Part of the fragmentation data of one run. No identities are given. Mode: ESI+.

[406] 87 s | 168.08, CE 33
120.90 | 2% / 121.98 | 2% / 125.94 | 59%
127.09 | 3% / 134.86 | 3% / 140.04 | 2%
149.00 | 1% / 150.15 | 7% / 150.90 | 100%
151.98 | 6% / 168.11 | 3%

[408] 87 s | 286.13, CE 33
106.94 | 14% / 117.97 | 1% / 223.11 | 2%
238.98 | 2% / 267.30 | 3% / 268.95 | 100%

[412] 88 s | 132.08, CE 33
85.96 | 100% / 90.05 | 1% / 114.03 | 1%
131.97 | 7%

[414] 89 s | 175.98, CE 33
129.93 | 100% / 133.87 | 1% / 157.00 | 1%
157.91 | 3% / 159.01 | 4%

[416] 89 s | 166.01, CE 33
106.96 | 2% / 107.98 | 2% / 120.03 | 1%
123.10 | 2% / 132.76 | 17% / 133.89 | 6%
136.97 | 1% / 138.01 | 1% / 147.02 | 2%
148.99 | 100%

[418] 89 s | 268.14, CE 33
88.87 | 2% / 135.95 | 100% / 136.97 | 2%
250.86 | 3%

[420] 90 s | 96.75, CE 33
54.96 | 1% / 68.93 | 1% / 96.84 | 100%

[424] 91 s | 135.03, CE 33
89.06 | 100% / 134.93 | 7%

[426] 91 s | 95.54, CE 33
94.87 | 100% / 95.89 | 31%

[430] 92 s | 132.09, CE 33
85.92 | 100% / 131.88 | 5%

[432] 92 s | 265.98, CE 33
135.02 | 7% / 136.08 | 6% / 143.94 | 9%
148.19 | 5% / 172.93 | 5% / 176.09 | 55%
188.06 | 7% / 190.02 | 33% / 219.10 | 15%
220.19 | 17% / 221.77 | 18% / 223.17 | 21%
225.23 | 7% / 234.01 | 100% / 238.09 | 11%
246.53 | 9% / 247.33 | 36% / 248.30 | 25%
249.03 | 11% / 251.18 | 19% / 252.07 | 27%
257.46 | 15%

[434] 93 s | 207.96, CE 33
89.04 | 4% / 123.08 | 3% / 132.91 | 4%
134.00 | 8% / 134.97 | 100% / 135.92 | 2%
146.11 | 2% / 149.10 | 8% / 151.12 | 3%
161.04 | 6% / 162.09 | 2% / 163.06 | 3%
163.95 | 5% / 172.02 | 4% / 174.99 | 5%
176.04 | 9% / 178.99 | 2% / 188.55 | 4%
189.24 | 20% / 190.21 | 10% / 191.07 | 7%
193.01 | 2%

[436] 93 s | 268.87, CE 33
133.98 | 5% / 135.10 | 40% / 136.11 | 13%
136.90 | 100% / 208.11 | 2% / 213.27 | 3%
215.22 | 3% / 222.16 | 6% / 223.18 | 8%
225.14 | 4% / 226.24 | 2% / 233.17 | 8%
236.13 | 3% / 237.00 | 3% / 239.98 | 4%
241.04 | 2% / 250.12 | 9% / 251.15 | 44%
251.97 | 6% / 259.35 | 3% / 260.54 | 5%
261.37 | 2%

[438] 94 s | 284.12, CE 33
151.95 | 100%

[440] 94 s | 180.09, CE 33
132.12 | 7% / 133.08 | 28% / 134.06 | 37%
135.07 | 8% / 144.94 | 2% / 146.90 | 2%
148.04 | 5% / 150.99 | 2% / 161.02 | 6%
162.96 | 100% / 180.09 | 1%

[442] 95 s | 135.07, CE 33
88.85 | 100% / 135.11 | 7%

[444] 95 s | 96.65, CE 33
68.77 | 1% / 96.87 | 100%

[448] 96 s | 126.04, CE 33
106.94 | 2% / 108.77 | 100% / 126.02 | 13%

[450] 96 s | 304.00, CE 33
111.01 | 2% / 133.01 | 1% / 199.16 | 19%
257.16 | 1% / 259.23 | 1% / 271.85 | 1%
285.32 | 4% / 286.85 | 100%

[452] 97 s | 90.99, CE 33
89.90 | 100% / 90.83 | 32%

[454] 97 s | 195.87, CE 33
134.97 | 1% / 148.14 | 1% / 162.33 | 1%
163.11 | 20% / 163.86 | 100% / 167.13 | 1%
177.09 | 6% / 178.05 | 7% / 179.13 | 4%
181.64 | 6%

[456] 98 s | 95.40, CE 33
93.90 | 8% / 94.84 | 100% / 95.89 | 84%

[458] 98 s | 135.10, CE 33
87.97 | 1% / 88.86 | 100% / 106.91 | 1%
116.91 | 1% / 135.09 | 15%

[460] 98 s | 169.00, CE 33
102.00 | 1% / 123.02 | 23% / 141.14 | 4%
150.02 | 1% / 151.98 | 100%

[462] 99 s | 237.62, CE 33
71.90 | 24% / 72.93 | 1% / 83.98 | 4%
86.03 | 2% / 129.00 | 5% / 130.04 | 5%
147.03 | 14% / 163.06 | 1% / 185.16 | 49%
186.18 | 3% / 191.08 | 1% / 204.91 | 2%
213.08 | 100% / 214.10 | 11% / 218.45 | 1%
219.28 | 6% / 220.23 | 3% / 221.11 | 2%
226.05 | 4% / 227.03 | 1% / 228.79 | 4%

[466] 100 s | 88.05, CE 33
70.86 | 1% / 88.00 | 100%

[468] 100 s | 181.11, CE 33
132.01 | 3% / 133.03 | 57% / 133.95 | 100%
134.95 | 20% / 136.08 | 1% / 148.92 | 13%
160.99 | 3% / 162.09 | 7% / 163.04 | 30%
164.03 | 5%

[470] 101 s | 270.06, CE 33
251.23 | 1% / 252.92 | 100%

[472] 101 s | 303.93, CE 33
111.07 | 3% / 199.11 | 20% / 285.20 | 5%
286.10 | 14% / 286.82 | 100%

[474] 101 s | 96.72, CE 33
68.90 | 1% / 96.88 | 100%

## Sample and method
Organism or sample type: Nicotiana tabacum
Method: LC-MS positive ion mode, Thermo LTQ
Material: leaf
Strain: White Burley
Study: M-CMV infected Nicotiana tabacum
